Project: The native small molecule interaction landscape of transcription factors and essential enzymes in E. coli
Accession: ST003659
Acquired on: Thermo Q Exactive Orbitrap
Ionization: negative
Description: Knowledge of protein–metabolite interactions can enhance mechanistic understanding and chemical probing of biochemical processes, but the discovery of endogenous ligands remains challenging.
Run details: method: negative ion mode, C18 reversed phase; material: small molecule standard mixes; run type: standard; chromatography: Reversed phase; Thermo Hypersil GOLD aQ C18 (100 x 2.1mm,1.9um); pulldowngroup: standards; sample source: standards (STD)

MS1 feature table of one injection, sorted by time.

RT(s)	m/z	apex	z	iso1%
294	508.822	1.1e5	-	-
294	446.890	4.7e4	-	-
294	276.961	4.5e4	-	-
294	244.946	3.9e4	-	-
295	347.169	1.1e5	-	-
295	473.207	8.0e4	-	-
295	517.128	7.8e4	-	-
295	546.818	6.2e4	-	-
295	544.895	4.8e4	-	-
296	165.040	1.2e5	-	-
296	532.840	7.4e4	-	-
296	480.861	5.9e4	-	-
296	190.971	4.4e4	-	-
297	439.118	1.0e5	-	-
297	510.853	7.9e4	-	-
297	578.810	7.0e4	-	-
297	792.737	6.8e4	-	-
297	266.932	6.6e4	-	-
298	638.799	7.1e4	-	-
298	207.011	5.9e4	-	-
298	562.797	5.2e4	-	-
300	610.780	5.7e4	-	-
300	215.051	4.8e4	-	-
301	353.269	8.8e4	-	-
301	505.234	7.5e4	-	-
301	537.837	6.1e4	-	-
301	393.899	5.7e4	-	-
301	674.816	5.5e4	-	-
301	369.300	5.2e4	-	-
301	346.002	4.2e4	-	-
302	388.883	1.1e5	-	-
302	508.838	9.2e4	-	-
302	738.745	7.0e4	-	-
302	292.938	5.1e4	-	-
303	209.960	1.0e5	-	-
303	484.853	9.1e4	-	-
303	371.280	8.1e4	-	-
303	521.082	5.7e4	-	-
303	470.820	5.3e4	-	-
304	526.830	7.1e4	-	-
304	410.889	6.9e4	-	-
304	211.169	5.2e4	-	-
304	359.945	4.9e4	-	-
304	452.293	4.5e4	-	-
305	600.777	7.5e4	-	-
305	792.791	5.8e4	-	-
305	329.160	5.7e4	-	-
305	174.894	5.3e4	-	-
305	556.874	4.8e4	-	-
306	546.855	1.2e5	-	-
306	706.771	7.8e4	-	-
306	426.864	6.2e4	-	-
306	720.787	5.5e4	-	-
306	692.790	4.6e4	-	-
307	440.863	7.0e4	-	-
307	556.804	7.0e4	-	-
307	633.821	5.3e4	-	-
308	234.935	1.2e5	-	-
308	263.943	5.2e4	-	-
308	218.030	4.7e4	-	-
309	790.742	7.2e4	-	-
309	456.857	5.3e4	-	-
309	676.815	4.2e4	-	-
310	298.942	5.6e4	-	-
310	494.822	5.2e4	-	-
310	313.274	7.8e4	-	-
310	834.713	6.3e4	-	-
310	313.165	5.6e4	-	-
310	794.733	5.0e4	-	-
311	383.280	7.6e4	-	-
311	586.797	6.1e4	-	-
311	357.190	5.5e4	-	-
312	482.839	5.6e4	-	-
312	280.974	5.4e4	-	-
312	391.197	5.1e4	-	-
313	648.798	1.1e5	-	-
313	503.129	7.8e4	-	-
313	261.954	7.2e4	-	-
313	530.840	7.1e4	-	-
313	427.212	6.9e4	-	-
313	806.719	6.6e4	-	-
313	623.801	6.1e4	-	-
313	285.243	6.1e4	-	-
313	446.890	5.2e4	-	-
314	652.758	1.0e5	-	-
314	494.877	7.6e4	-	-
314	688.830	6.5e4	-	-
314	343.144	5.6e4	-	-
314	570.822	5.6e4	-	-
314	548.818	5.3e4	-	-
315	295.227	9.1e4	-	-
315	637.782	8.5e4	-	-
315	478.843	7.9e4	-	-
315	576.830	7.8e4	-	-
315	526.861	7.4e4	-	-
315	409.892	6.7e4	-	-
315	950.697	5.3e4	-	-
315	746.799	4.9e4	-	-
315	562.850	4.7e4	-	-
316	552.863	5.1e4	-	-
